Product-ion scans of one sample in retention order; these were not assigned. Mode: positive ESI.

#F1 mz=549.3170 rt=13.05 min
peak 109.1083 / 100
peak 123.1227 / 54
peak 130.0902 / 57
peak 135.1183 / 67
peak 156.1086 / 46
peak 159.0652 / 43
peak 164.0849 / 46
peak 179.1791 / 46
peak 181.0940 / 50
peak 209.1939 / 41
peak 238.1799 / 52
peak 261.0962 / 39
peak 281.2618 / 43
peak 287.0878 / 43
peak 406.2821 / 43
peak 407.1383 / 41
peak 419.3046 / 39
peak 447.3890 / 61
peak 456.3806 / 52
peak 465.8349 / 52
peak 467.3277 / 63
peak 476.4300 / 39
peak 486.2634 / 39
peak 490.2092 / 43
peak 507.3187 / 54
peak 507.7823 / 43
peak 508.3776 / 46

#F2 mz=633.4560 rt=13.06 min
peak 107.9644 / 32
peak 153.0968 / 86
peak 177.1275 / 34
peak 216.1358 / 36
peak 217.1702 / 56
peak 249.1773 / 32
peak 255.1963 / 37
peak 316.3059 / 32
peak 416.3630 / 34
peak 439.1964 / 51
peak 452.2873 / 39
peak 471.0573 / 78
peak 475.3565 / 34
peak 488.3676 / 53
peak 489.3943 / 34
peak 506.3658 / 41
peak 533.4424 / 51
peak 537.4571 / 36
peak 543.4070 / 56
peak 544.4679 / 100
peak 545.4636 / 47
peak 552.3358 / 56
peak 559.4734 / 39
peak 573.4799 / 34
peak 588.5236 / 83
peak 593.3615 / 34
peak 599.4530 / 34
peak 605.7444 / 42

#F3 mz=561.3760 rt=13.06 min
peak 100.0733 / 17
peak 122.0350 / 20
peak 125.0676 / 40
peak 175.1316 / 17
peak 187.1465 / 27
peak 207.1227 / 17
peak 207.2197 / 37
peak 208.9957 / 19
peak 210.8800 / 25
peak 235.0846 / 18
peak 277.1538 / 18
peak 281.0555 / 23
peak 294.1373 / 19
peak 376.3198 / 19
peak 384.9819 / 21
peak 401.1606 / 26
peak 408.1400 / 23
peak 419.1761 / 17
peak 439.8114 / 39
peak 457.2549 / 23
peak 477.0181 / 18
peak 499.3682 / 17
peak 503.2557 / 23
peak 515.4858 / 21
peak 518.3392 / 19
peak 520.3201 / 37
peak 520.4095 / 43
peak 561.3710 / 100

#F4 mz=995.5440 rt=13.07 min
peak 179.1207 / 5
peak 189.1289 / 8
peak 321.0459 / 5
peak 353.1681 / 6
peak 390.2976 / 6
peak 520.3412 / 5
peak 522.2080 / 6
peak 550.8425 / 5
peak 593.3998 / 13
peak 618.5292 / 6
peak 629.0726 / 9
peak 635.8801 / 5
peak 637.1964 / 7
peak 638.5795 / 5
peak 649.3281 / 6
peak 651.5550 / 5
peak 687.4088 / 5
peak 809.7122 / 7
peak 839.9802 / 7
peak 869.2444 / 5
peak 880.3608 / 5
peak 961.2559 / 9
peak 978.8473 / 7
peak 995.5334 / 100

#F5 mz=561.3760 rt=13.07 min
peak 121.0981 / 61
peak 163.1450 / 87
peak 244.1389 / 79
peak 281.0418 / 53
peak 281.0550 / 47
peak 293.1742 / 47
peak 324.3219 / 87
peak 439.1581 / 47
peak 443.2890 / 58
peak 452.3816 / 100
peak 472.3735 / 55
peak 473.1919 / 55
peak 481.3384 / 66
peak 483.1479 / 55
peak 502.3407 / 53
peak 509.5174 / 50
peak 515.4090 / 61
peak 516.2807 / 97
peak 520.3458 / 55
peak 521.4245 / 47
peak 543.4503 / 55
peak 545.2961 / 61

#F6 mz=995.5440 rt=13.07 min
peak 281.1693 / 5
peak 394.9071 / 5
peak 467.2910 / 7
peak 591.4335 / 11
peak 601.2451 / 7
peak 657.5498 / 12
peak 722.0601 / 6
peak 759.8057 / 7
peak 819.2888 / 7
peak 904.5851 / 5
peak 918.4779 / 11
peak 935.4663 / 8
peak 948.6813 / 13
peak 978.6161 / 6
peak 995.5339 / 100

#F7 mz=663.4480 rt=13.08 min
peak 98.9833 / 34
peak 100.1122 / 33
peak 139.9161 / 29
peak 215.1864 / 43
peak 261.2290 / 57
peak 275.1308 / 33
peak 283.1870 / 57
peak 314.1639 / 26
peak 357.3436 / 27
peak 406.3275 / 29
peak 419.3793 / 31
peak 495.2570 / 31
peak 519.3470 / 34
peak 523.4911 / 100
peak 528.3319 / 36
peak 529.2732 / 27
peak 539.1329 / 81
peak 547.4533 / 29
peak 550.4671 / 43
peak 559.2390 / 87
peak 565.4951 / 27
peak 580.2750 / 63
peak 583.5127 / 47
peak 607.3760 / 29
peak 608.4083 / 39
peak 623.3364 / 41
peak 627.4861 / 37
peak 631.4684 / 57

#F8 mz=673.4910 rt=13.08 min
peak 189.1708 / 26
peak 191.8898 / 33
peak 227.1954 / 27
peak 229.0488 / 37
peak 255.2141 / 24
peak 267.1324 / 26
peak 284.2895 / 35
peak 337.2023 / 36
peak 465.3839 / 23
peak 468.3635 / 23
peak 485.8306 / 32
peak 494.4932 / 100
peak 512.4923 / 26
peak 512.5082 / 45
peak 519.3729 / 31
peak 526.9971 / 24
peak 543.4693 / 24
peak 557.4594 / 26
peak 596.4426 / 24
peak 614.4445 / 24
peak 616.4733 / 37
peak 629.3856 / 23
peak 630.5086 / 26
peak 630.5378 / 46
peak 655.4836 / 63
peak 673.4971 / 83

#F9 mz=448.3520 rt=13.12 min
peak 148.0314 / 53
peak 168.1016 / 49
peak 171.1467 / 88
peak 176.1149 / 47
peak 180.1820 / 91
peak 191.1766 / 58
peak 202.0474 / 58
peak 208.0326 / 60
peak 234.1525 / 56
peak 239.1139 / 47
peak 249.1467 / 51
peak 264.1287 / 51
peak 289.8328 / 84
peak 292.1910 / 47
peak 306.1651 / 51
peak 324.1022 / 47
peak 332.1302 / 98
peak 347.2815 / 47
peak 357.3602 / 42
peak 361.0403 / 63
peak 404.1981 / 47
peak 407.3448 / 47
peak 408.3066 / 47
peak 408.3220 / 56
peak 408.3393 / 100

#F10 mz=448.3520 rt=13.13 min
peak 109.0976 / 28
peak 109.1047 / 42
peak 113.0956 / 28
peak 127.0432 / 34
peak 148.0571 / 33
peak 165.1674 / 100
peak 213.1243 / 36
peak 234.1543 / 44
peak 249.1985 / 39
peak 262.2578 / 41
peak 271.1685 / 52
peak 287.2444 / 30
peak 326.2402 / 31
peak 342.0311 / 73
peak 367.3858 / 31
peak 373.0347 / 39
peak 385.1679 / 33
peak 396.1278 / 28
peak 399.4106 / 52
peak 407.3299 / 31
peak 407.3459 / 34
peak 408.3495 / 31
peak 431.2576 / 33
peak 448.3528 / 64

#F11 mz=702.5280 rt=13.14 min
peak 115.0789 / 52
peak 133.0864 / 22
peak 134.0844 / 22
peak 153.1351 / 63
peak 185.1529 / 24
peak 221.1423 / 31
peak 227.1210 / 25
peak 246.2212 / 24
peak 281.0435 / 25
peak 281.2093 / 26
peak 295.1358 / 34
peak 303.2030 / 24
peak 343.0233 / 27
peak 361.3995 / 41
peak 406.2163 / 27
peak 489.4132 / 34
peak 504.3176 / 25
peak 561.4963 / 26
peak 572.5532 / 41
peak 601.4845 / 42
peak 621.9401 / 31
peak 628.2345 / 24
peak 629.4895 / 67
peak 659.3624 / 35
peak 661.4683 / 32
peak 671.9249 / 27
peak 685.3699 / 25
peak 702.5250 / 100

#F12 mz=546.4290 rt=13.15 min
peak 123.0799 / 61
peak 135.0820 / 34
peak 153.1658 / 31
peak 163.0743 / 32
peak 176.1240 / 29
peak 225.0091 / 31
peak 229.1983 / 29
peak 256.1519 / 29
peak 262.2599 / 31
peak 279.1911 / 31
peak 304.2478 / 90
peak 332.2543 / 31
peak 336.3272 / 48
peak 426.2880 / 29
peak 458.1866 / 34
peak 459.2434 / 39
peak 464.9750 / 29
peak 465.4442 / 37
peak 484.0175 / 100
peak 513.3016 / 52
peak 528.2744 / 42
peak 528.4371 / 29
peak 529.4537 / 39
peak 532.2474 / 44
peak 543.4323 / 50
peak 543.8220 / 31

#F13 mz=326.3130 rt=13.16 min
peak 86.0387 / 80
peak 88.0208 / 40
peak 95.0165 / 60
peak 117.0783 / 82
peak 124.0753 / 38
peak 128.9848 / 36
peak 147.0820 / 48
peak 159.1207 / 100
peak 186.1849 / 40
peak 196.1045 / 44
peak 199.0659 / 38
peak 235.1317 / 44
peak 267.0046 / 66
peak 268.9910 / 40
peak 284.3336 / 50
peak 285.1003 / 40
peak 285.3362 / 90
peak 287.0530 / 40
peak 296.1479 / 48
peak 311.2791 / 78

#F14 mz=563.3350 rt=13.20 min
peak 69.0647 / 53
peak 83.0917 / 49
peak 93.0708 / 100
peak 109.0631 / 47
peak 144.0774 / 51
peak 171.1366 / 42
peak 178.1381 / 44
peak 179.1015 / 42
peak 195.1765 / 98
peak 211.0872 / 49
peak 223.1519 / 47
peak 227.2021 / 47
peak 235.1129 / 44
peak 239.2359 / 70
peak 248.1439 / 53
peak 281.1469 / 65
peak 304.2952 / 65
peak 365.1891 / 56
peak 391.1567 / 70
peak 396.2160 / 49
peak 423.3441 / 77
peak 439.7900 / 42
peak 467.3280 / 91
peak 480.0908 / 70
peak 485.4584 / 56
peak 500.4064 / 91
peak 507.2073 / 47
peak 545.3930 / 44

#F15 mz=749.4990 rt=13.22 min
peak 105.0766 / 16
peak 127.1448 / 22
peak 195.1185 / 18
peak 196.1320 / 40
peak 211.0994 / 32
peak 227.1767 / 33
peak 249.2041 / 32
peak 266.2315 / 17
peak 293.2172 / 100
peak 437.8878 / 16
peak 447.2911 / 16
peak 453.0979 / 19
peak 471.1856 / 22
peak 497.3603 / 18
peak 517.4026 / 23
peak 532.3315 / 23
peak 562.3593 / 20
peak 562.4785 / 20
peak 619.5295 / 16
peak 649.5296 / 37
peak 651.5214 / 19
peak 661.4032 / 20
peak 675.5381 / 32
peak 678.4717 / 32
peak 694.3334 / 21
peak 732.3706 / 17
peak 749.5066 / 90

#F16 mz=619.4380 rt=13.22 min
peak 119.0086 / 50
peak 173.1398 / 43
peak 195.1272 / 100
peak 207.0997 / 45
peak 307.1245 / 87
peak 319.2692 / 66
peak 350.1864 / 50
peak 423.2907 / 57
peak 454.1774 / 32
peak 475.9563 / 37
peak 483.7870 / 45
peak 489.3926 / 39
peak 511.4278 / 34
peak 529.3196 / 32
peak 534.3434 / 45
peak 541.4447 / 34
peak 552.4672 / 52
peak 557.0101 / 39
peak 559.5246 / 61
peak 560.3127 / 36
peak 560.4762 / 34
peak 563.2944 / 32
peak 574.2934 / 70
peak 579.3334 / 50
peak 604.3076 / 37

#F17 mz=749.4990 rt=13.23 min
peak 114.0734 / 24
peak 115.0699 / 35
peak 183.1425 / 23
peak 186.1242 / 21
peak 234.0807 / 28
peak 307.1889 / 22
peak 391.3131 / 23
peak 396.4712 / 23
peak 419.3271 / 100
peak 435.4564 / 34
peak 493.3229 / 26
peak 501.3439 / 23
peak 519.3715 / 37
peak 536.2523 / 24
peak 569.5432 / 21
peak 652.0908 / 21
peak 652.4734 / 66
peak 652.5938 / 30
peak 667.3993 / 23
peak 668.9895 / 74
peak 677.8273 / 38
peak 686.6275 / 29
peak 701.4118 / 21
peak 704.5426 / 88
peak 715.5026 / 23
peak 735.3043 / 35
peak 735.4504 / 21

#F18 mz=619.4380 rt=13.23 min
peak 117.9630 / 5
peak 158.9396 / 5
peak 162.0013 / 5
peak 175.0688 / 5
peak 177.1141 / 5
peak 303.1745 / 7
peak 309.9931 / 5
peak 312.1394 / 5
peak 321.1402 / 5
peak 326.2001 / 10
peak 357.1790 / 12
peak 391.3055 / 9
peak 463.4192 / 7
peak 475.4074 / 5
peak 479.3376 / 5
peak 481.4017 / 5
peak 487.4001 / 5
peak 504.3904 / 5
peak 539.9950 / 9
peak 557.4819 / 5
peak 559.5111 / 11
peak 560.4887 / 7
peak 583.4007 / 5
peak 584.5657 / 7
peak 587.4929 / 5
peak 601.4405 / 6
peak 601.5363 / 7
peak 619.4421 / 100

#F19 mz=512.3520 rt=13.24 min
peak 89.0618 / 23
peak 109.0701 / 16
peak 133.0887 / 31
peak 135.1029 / 12
peak 185.1463 / 23
peak 189.1691 / 100
peak 247.1173 / 13
peak 264.1929 / 25
peak 266.1104 / 12
peak 276.1867 / 20
peak 283.1637 / 17
peak 284.2361 / 11
peak 289.2179 / 15
peak 290.2221 / 18
peak 306.1748 / 13
peak 311.2473 / 12
peak 316.2176 / 12
peak 316.2385 / 45
peak 328.2029 / 15
peak 331.2517 / 11
peak 385.3025 / 28
peak 386.6591 / 13
peak 428.1812 / 14
peak 435.3424 / 37
peak 452.3518 / 69
peak 484.3770 / 30
peak 484.4026 / 12
peak 485.3568 / 14

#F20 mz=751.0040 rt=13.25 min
peak 88.1096 / 7
peak 89.0612 / 8
peak 236.9752 / 8
peak 238.1784 / 11
peak 303.1845 / 7
peak 323.1293 / 11
peak 339.1463 / 8
peak 364.8880 / 7
peak 378.9059 / 9
peak 438.2231 / 8
peak 442.2444 / 15
peak 446.2906 / 9
peak 508.4690 / 7
peak 528.4538 / 7
peak 538.5005 / 10
peak 559.5079 / 8
peak 570.5642 / 16
peak 586.3052 / 7
peak 597.4113 / 22
peak 608.4083 / 11
peak 618.5911 / 8
peak 650.3989 / 12
peak 667.4571 / 13
peak 669.3945 / 14
peak 690.4858 / 11
peak 706.5184 / 8
peak 715.3284 / 13
peak 750.9971 / 100

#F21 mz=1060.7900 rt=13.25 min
peak 227.1897 / 37
peak 227.2054 / 100
peak 228.2003 / 42
peak 315.0512 / 44
peak 417.2971 / 46
peak 417.7811 / 42
peak 474.2897 / 37
peak 532.1941 / 42
peak 579.8832 / 54
peak 615.3080 / 54
peak 670.6501 / 37
peak 724.5328 / 69

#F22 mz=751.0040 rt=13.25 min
peak 117.0950 / 19
peak 209.0748 / 13
peak 209.1356 / 8
peak 227.1291 / 7
peak 269.2480 / 7
peak 288.1912 / 7
peak 410.0814 / 8
peak 419.2189 / 11
peak 474.3942 / 13
peak 480.3719 / 10
peak 499.3264 / 7
peak 537.4106 / 10
peak 563.6392 / 7
peak 568.3198 / 7
peak 611.5565 / 7
peak 629.1593 / 8
peak 659.9861 / 9
peak 661.6125 / 23
peak 715.4360 / 7
peak 734.5726 / 8
peak 751.0134 / 100

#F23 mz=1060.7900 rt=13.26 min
peak 227.1959 / 100
peak 227.2057 / 56
peak 397.2527 / 51
peak 770.3959 / 44
peak 801.4871 / 44
peak 830.9583 / 55
peak 853.0939 / 63
peak 880.4800 / 53
peak 915.6234 / 38
peak 998.5007 / 44
peak 1034.6570 / 38
peak 1043.7455 / 89

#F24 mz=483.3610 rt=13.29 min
peak 171.1072 / 4
peak 233.1934 / 3
peak 441.3047 / 4
peak 442.3031 / 100
peak 443.2931 / 3
peak 443.3100 / 8

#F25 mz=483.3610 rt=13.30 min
peak 85.1073 / 7
peak 155.1191 / 3
peak 175.1519 / 7
peak 191.1804 / 6
peak 204.1868 / 5
peak 215.1887 / 3
peak 219.1781 / 5
peak 233.1969 / 7
peak 269.2345 / 5
peak 283.2634 / 3
peak 285.2161 / 3
peak 315.1578 / 5
peak 316.1610 / 11
peak 441.2973 / 5
peak 441.3127 / 7
peak 442.2484 / 4
peak 442.2969 / 100
peak 442.3180 / 55
peak 443.2930 / 7
peak 443.3123 / 14
peak 465.2779 / 4

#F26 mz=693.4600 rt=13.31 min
peak 69.0752 / 10
peak 221.1434 / 7
peak 266.2233 / 7
peak 320.3035 / 9
peak 327.9677 / 6
peak 329.1990 / 6
peak 419.0869 / 7
peak 419.4936 / 7
peak 457.2888 / 7
peak 470.3529 / 7
peak 501.3910 / 11
peak 505.3647 / 18
peak 550.3602 / 7
peak 587.3164 / 6
peak 617.4301 / 13
peak 648.4525 / 7
peak 693.4658 / 100

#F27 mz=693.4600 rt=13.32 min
peak 104.1071 / 55
peak 117.0939 / 47
peak 214.0846 / 100
peak 222.1562 / 34
peak 271.2391 / 40
peak 299.0692 / 68
peak 321.2387 / 38
peak 335.2312 / 43
peak 353.2576 / 68
peak 381.2582 / 49
peak 381.2751 / 47
peak 387.1546 / 55
peak 505.3497 / 85
peak 505.3842 / 47
peak 523.0721 / 45
peak 523.3506 / 40
peak 523.3669 / 45
peak 529.4027 / 40
peak 538.3015 / 59
peak 551.4838 / 40
peak 551.5030 / 36
peak 609.4478 / 45
peak 633.5121 / 43
peak 637.6506 / 38
peak 676.6302 / 38
peak 677.5585 / 41
peak 680.8181 / 60
peak 681.1875 / 40

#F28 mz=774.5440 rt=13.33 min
peak 184.0843 / 60
peak 231.1322 / 63
peak 250.1858 / 32
peak 278.1720 / 24
peak 307.2259 / 29
peak 353.7633 / 24
peak 384.2656 / 49
peak 392.2436 / 36
peak 421.1620 / 26
peak 477.3273 / 27
peak 495.7051 / 30
peak 514.4684 / 24
peak 519.2535 / 24
peak 521.2597 / 37
peak 535.4204 / 23
peak 540.3839 / 23
peak 545.4649 / 24
peak 549.4909 / 30
peak 553.1575 / 25
peak 562.3607 / 25
peak 575.3806 / 40
peak 590.2952 / 100
peak 639.4937 / 24
peak 662.3167 / 25
peak 689.5988 / 23
peak 709.5779 / 37
peak 715.5273 / 21
peak 715.6253 / 73

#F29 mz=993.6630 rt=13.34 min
peak 101.0933 / 46
peak 147.1162 / 63
peak 433.3711 / 41
peak 505.3305 / 39
peak 507.1075 / 39
peak 553.3214 / 52
peak 660.1385 / 46
peak 807.0337 / 48
peak 827.4380 / 100
peak 878.5108 / 43
peak 911.9313 / 54
peak 945.9719 / 39
peak 949.2966 / 43
peak 952.7170 / 39

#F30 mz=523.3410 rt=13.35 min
peak 89.0605 / 47
peak 137.1351 / 40
peak 138.0934 / 62
peak 151.1395 / 47
peak 165.0879 / 40
peak 185.1319 / 38
peak 206.1234 / 47
peak 207.1044 / 49
peak 225.1845 / 45
peak 253.1909 / 45
peak 282.2802 / 40
peak 391.3727 / 64
peak 407.2848 / 100
peak 408.1322 / 70
peak 441.2952 / 40
peak 443.3100 / 70
peak 467.2993 / 38
peak 479.2504 / 85
peak 483.3482 / 38
peak 483.3654 / 51
peak 487.4428 / 45
peak 487.5089 / 45

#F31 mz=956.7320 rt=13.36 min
peak 117.0924 / 5
peak 177.1050 / 5
peak 227.1938 / 12
peak 227.2017 / 28
peak 239.1524 / 9
peak 304.2090 / 6
peak 456.2639 / 4
peak 504.1761 / 6
peak 626.0158 / 7
peak 631.4795 / 4
peak 659.3295 / 4
peak 699.9559 / 5
peak 752.4310 / 5
peak 795.5368 / 4
peak 805.5489 / 15
peak 817.6768 / 6
peak 825.5642 / 5
peak 849.1185 / 4
peak 929.6027 / 4
peak 938.6851 / 4
peak 956.7296 / 100

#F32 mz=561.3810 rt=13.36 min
peak 97.1005 / 34
peak 109.1054 / 71
peak 132.0938 / 34
peak 222.9644 / 100
peak 224.1990 / 36
peak 225.1109 / 39
peak 249.2561 / 37
peak 277.1754 / 41
peak 295.2723 / 56
peak 323.3231 / 31
peak 401.2556 / 36
peak 450.3504 / 66
peak 488.3596 / 56
peak 514.2364 / 34
peak 543.3915 / 34

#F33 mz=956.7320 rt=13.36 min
peak 209.0405 / 4
peak 227.2005 / 12
peak 228.2027 / 3
peak 359.2651 / 3
peak 383.2450 / 3
peak 430.3380 / 3
peak 494.3768 / 3
peak 581.8156 / 3
peak 582.3750 / 7
peak 587.5538 / 3
peak 589.3013 / 3
peak 818.0386 / 3
peak 865.5343 / 3
peak 875.1402 / 4
peak 956.7319 / 100

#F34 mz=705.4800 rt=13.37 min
peak 115.0808 / 73
peak 119.0893 / 35
peak 142.0298 / 34
peak 166.0857 / 27
peak 265.1411 / 24
peak 279.1909 / 21
peak 347.2542 / 21
peak 377.2703 / 40
peak 414.2611 / 22
peak 421.2377 / 33
peak 427.1333 / 44
peak 462.4057 / 22
peak 465.3766 / 21
peak 507.7557 / 23
peak 563.4941 / 21
peak 563.5135 / 21
peak 564.4771 / 31
peak 564.5018 / 46
peak 564.5192 / 100
peak 565.2898 / 26
peak 585.9291 / 23
peak 604.3922 / 21
peak 621.4290 / 36
peak 621.4614 / 21
peak 661.4365 / 53
peak 662.2678 / 24
peak 669.5845 / 25
peak 670.5373 / 33

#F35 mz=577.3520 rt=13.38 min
peak 109.1049 / 46
peak 146.0955 / 40
peak 163.1446 / 37
peak 177.0886 / 38
peak 180.8920 / 29
peak 191.1165 / 34
peak 216.0609 / 26
peak 239.2410 / 31
peak 307.3072 / 26
peak 321.2857 / 34
peak 331.2588 / 35
peak 459.4235 / 100
peak 495.9309 / 29
peak 503.4592 / 68
peak 549.4427 / 46

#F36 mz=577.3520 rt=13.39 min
peak 123.0794 / 79
peak 177.1558 / 55
peak 189.0610 / 55
peak 189.1613 / 64
peak 193.9639 / 64
peak 201.1134 / 55
peak 210.1394 / 55
peak 262.2262 / 55
peak 267.1174 / 85
peak 286.2263 / 58
peak 347.1825 / 55
peak 363.1052 / 100
peak 375.3200 / 70
peak 389.3022 / 64
peak 453.2246 / 88
peak 454.9290 / 70
peak 514.4937 / 55
peak 519.1573 / 55
peak 559.4806 / 55
peak 560.2907 / 55

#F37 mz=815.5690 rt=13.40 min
peak 115.0406 / 3
peak 127.1505 / 4
peak 177.1649 / 4
peak 358.1415 / 4
peak 359.7230 / 3
peak 380.2070 / 3
peak 405.2668 / 5
peak 526.8810 / 5
peak 557.8245 / 4
peak 649.1439 / 3
peak 667.6473 / 3
peak 695.4743 / 4
peak 697.5479 / 5
peak 709.4349 / 5
peak 733.5762 / 3
peak 755.6918 / 6
peak 770.5258 / 4
peak 775.5429 / 4
peak 776.4197 / 4
peak 815.5668 / 100

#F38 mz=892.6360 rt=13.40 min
peak 141.0869 / 5
peak 169.1292 / 10
peak 180.1033 / 8
peak 251.1234 / 10
peak 369.3936 / 7
peak 432.7680 / 7
peak 523.4907 / 6
peak 577.1758 / 5
peak 594.5233 / 11
peak 649.4220 / 5
peak 690.3298 / 7
peak 752.8771 / 5
peak 758.5446 / 5
peak 805.6105 / 20
peak 842.2354 / 6
peak 875.3552 / 7
peak 892.6370 / 100

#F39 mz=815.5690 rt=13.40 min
peak 101.0970 / 9
peak 221.0849 / 5
peak 238.1747 / 4
peak 248.1163 / 5
peak 249.1099 / 6
peak 281.0616 / 5
peak 349.1957 / 5
peak 368.3558 / 5
peak 374.2552 / 5
peak 383.0892 / 6
peak 412.2837 / 5
peak 516.2681 / 4
peak 527.3522 / 5
peak 529.2623 / 6
peak 543.4146 / 4
peak 586.2260 / 4
peak 599.3835 / 4
peak 655.6020 / 6
peak 684.0611 / 5
peak 696.5069 / 9
peak 732.9966 / 5
peak 739.5623 / 4
peak 741.4682 / 5
peak 756.7176 / 6
peak 780.3364 / 7
peak 800.2967 / 5
peak 815.5781 / 100

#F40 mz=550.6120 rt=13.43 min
peak 81.0735 / 40
peak 83.0820 / 11
peak 113.1311 / 12
peak 123.1221 / 24
peak 253.0966 / 10
peak 263.2184 / 21
peak 299.0945 / 26
peak 299.3115 / 13
peak 300.0836 / 12
peak 301.1243 / 13
peak 312.2031 / 11
peak 349.0669 / 12
peak 351.2990 / 13
peak 389.2389 / 10
peak 431.3485 / 16
peak 487.4378 / 14
peak 506.5394 / 11
peak 515.2938 / 12
peak 532.4120 / 13
peak 550.6108 / 100

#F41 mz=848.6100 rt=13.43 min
peak 95.0797 / 6
peak 175.1386 / 14
peak 179.1384 / 5
peak 243.0945 / 6
peak 257.2498 / 7
peak 310.2057 / 10
peak 349.2064 / 6
peak 364.3035 / 7
peak 368.2421 / 16
peak 371.0860 / 7
peak 389.2416 / 5
peak 444.2400 / 6
peak 463.3817 / 6
peak 485.2475 / 6
peak 512.3735 / 5
peak 550.2928 / 6
peak 569.5463 / 7
peak 590.4898 / 6
peak 629.4875 / 8
peak 643.5361 / 14
peak 730.5234 / 16
peak 767.0337 / 6
peak 767.9816 / 8
peak 808.5713 / 5
peak 831.7651 / 11
peak 835.2003 / 5
peak 848.6093 / 100

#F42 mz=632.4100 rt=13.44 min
peak 140.0689 / 18
peak 143.1490 / 26
peak 171.1087 / 17
peak 177.0832 / 29
peak 189.1625 / 18
peak 195.1150 / 27
peak 350.2950 / 15
peak 378.3236 / 20
peak 418.2497 / 17
peak 433.2377 / 18
peak 447.4382 / 15
peak 465.1611 / 15
peak 476.4548 / 15
peak 480.3578 / 23
peak 516.4119 / 22
peak 531.4629 / 23
peak 542.4580 / 15
peak 548.3917 / 17
peak 551.3531 / 34
peak 569.5302 / 15
peak 580.4786 / 30
peak 614.5508 / 20
peak 632.4171 / 100

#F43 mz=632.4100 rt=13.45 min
peak 83.0571 / 43
peak 101.0583 / 28
peak 127.0857 / 54
peak 141.1665 / 34
peak 158.1215 / 38
peak 193.0769 / 28
peak 210.0999 / 28
peak 320.2012 / 29
peak 331.1899 / 37
peak 333.2427 / 28
peak 354.1287 / 37
peak 357.1509 / 29
peak 379.3592 / 35
peak 381.2413 / 37
peak 389.2477 / 31
peak 397.1060 / 46
peak 421.2197 / 62
peak 446.3742 / 28
peak 476.7979 / 31
peak 479.0807 / 100
peak 573.5179 / 52
peak 578.3259 / 60

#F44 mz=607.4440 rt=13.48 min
peak 111.1163 / 59
peak 137.1354 / 59
peak 161.1391 / 73
peak 177.1186 / 57
peak 210.1913 / 65
peak 275.1268 / 57
peak 307.2642 / 49
peak 309.2780 / 68
peak 395.2764 / 100
peak 409.2843 / 51
peak 418.3966 / 78
peak 419.3149 / 68
peak 440.2213 / 51
peak 462.2586 / 76
peak 495.2537 / 49
peak 551.3400 / 57
peak 571.4256 / 59
peak 589.4697 / 54
peak 591.5249 / 68

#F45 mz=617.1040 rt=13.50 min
peak 109.0977 / 11
peak 125.1302 / 10
peak 129.0504 / 10
peak 133.0952 / 7
peak 139.1005 / 6
peak 165.1633 / 7
peak 167.1377 / 7
peak 186.1252 / 7
peak 190.1765 / 9
peak 294.2421 / 7
peak 327.2645 / 6
peak 328.2579 / 6
peak 337.2468 / 8
peak 438.3420 / 12
peak 475.3660 / 8
peak 493.4128 / 6
peak 498.3973 / 6
peak 525.3333 / 8
peak 533.5011 / 10
peak 537.5261 / 6
peak 541.3149 / 6
peak 577.3758 / 6
peak 582.4603 / 8
peak 599.5073 / 11
peak 617.1097 / 100

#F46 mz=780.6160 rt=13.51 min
peak 167.1135 / 4
peak 221.1434 / 4
peak 224.1643 / 5
peak 227.1301 / 4
peak 227.2053 / 16
peak 228.2095 / 4
peak 232.0969 / 5
peak 252.1939 / 10
peak 267.2805 / 13
peak 281.2535 / 6
peak 299.1960 / 4
peak 326.2235 / 4
peak 403.1013 / 5
peak 422.2151 / 4
peak 430.1954 / 4
peak 514.3372 / 5
peak 524.4167 / 6
peak 583.1646 / 6
peak 587.4431 / 5
peak 602.3661 / 4
peak 606.4923 / 5
peak 635.3672 / 5
peak 661.4356 / 4
peak 686.4329 / 7
peak 701.5512 / 5
peak 728.5412 / 4
peak 735.5395 / 8
peak 780.6258 / 100

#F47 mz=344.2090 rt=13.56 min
peak 56.0604 / 29
peak 97.1064 / 38
peak 116.0537 / 25
peak 117.0617 / 29
peak 119.0896 / 38
peak 135.1214 / 100
peak 144.8993 / 29
peak 151.0574 / 35
peak 159.0576 / 47
peak 176.9927 / 28
peak 212.1410 / 38
peak 221.1225 / 28
peak 234.1228 / 31
peak 243.0253 / 35
peak 273.2066 / 88
peak 287.1754 / 25
peak 303.1354 / 36
peak 315.1963 / 29
peak 327.2144 / 25

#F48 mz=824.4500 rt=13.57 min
peak 89.0607 / 6
peak 100.1109 / 5
peak 203.0977 / 7
peak 211.1250 / 4
peak 270.7067 / 4
peak 291.2183 / 6
peak 379.2817 / 4
peak 411.9309 / 5
peak 569.5811 / 8
peak 625.5338 / 6
peak 674.5071 / 7
peak 679.4738 / 5
peak 744.6037 / 6
peak 771.6169 / 4
peak 779.5047 / 4
peak 808.8088 / 7
peak 824.4565 / 100

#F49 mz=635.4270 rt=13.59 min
peak 100.1132 / 71
peak 117.0993 / 35
peak 216.0658 / 40
peak 222.1856 / 37
peak 239.2475 / 63
peak 244.1631 / 46
peak 281.0530 / 35
peak 349.1851 / 46
peak 351.1831 / 75
peak 423.3709 / 46
peak 495.4582 / 52
peak 520.2476 / 46
peak 537.3454 / 100
peak 547.3688 / 37
peak 548.5372 / 37
peak 573.5076 / 65
peak 575.4398 / 44
peak 595.5057 / 46
peak 619.5278 / 73

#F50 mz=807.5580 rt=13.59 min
peak 175.0719 / 3
peak 183.0599 / 4
peak 195.0753 / 7
peak 238.1382 / 3
peak 278.2143 / 3
peak 279.0849 / 4
peak 279.1934 / 4
peak 428.3535 / 4
peak 449.7338 / 5
peak 455.3405 / 4
peak 464.3087 / 3
peak 487.3494 / 4
peak 549.3251 / 3
peak 580.4470 / 3
peak 612.3355 / 3
peak 636.4395 / 3
peak 638.4199 / 3
peak 661.4761 / 3
peak 692.6318 / 3
peak 694.5533 / 4
peak 701.7349 / 3
peak 707.4648 / 5
peak 766.5187 / 4
peak 790.6345 / 4
peak 807.5570 / 100

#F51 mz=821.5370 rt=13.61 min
peak 133.0827 / 2
peak 180.1730 / 2
peak 223.0709 / 2
peak 247.0826 / 2
peak 249.2205 / 2
peak 270.7009 / 2
peak 323.1988 / 2
peak 435.3107 / 3
peak 473.4248 / 2
peak 483.3773 / 2
peak 511.3024 / 2
peak 523.3661 / 3
peak 548.4902 / 2
peak 559.2184 / 2
peak 563.5270 / 2
peak 605.4306 / 2
peak 609.3406 / 2
peak 623.0351 / 2
peak 653.4392 / 2
peak 693.4884 / 2
peak 705.4247 / 2
peak 710.4473 / 5
peak 718.1588 / 2
peak 719.6667 / 2
peak 761.6720 / 2
peak 779.0259 / 2
peak 786.5624 / 4
peak 821.5347 / 100

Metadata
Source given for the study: cover crops
Preparation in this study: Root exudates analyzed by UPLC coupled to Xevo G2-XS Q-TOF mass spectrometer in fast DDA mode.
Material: root exudate
Title: CoverCrop RootExudates LCMS/MS DDA
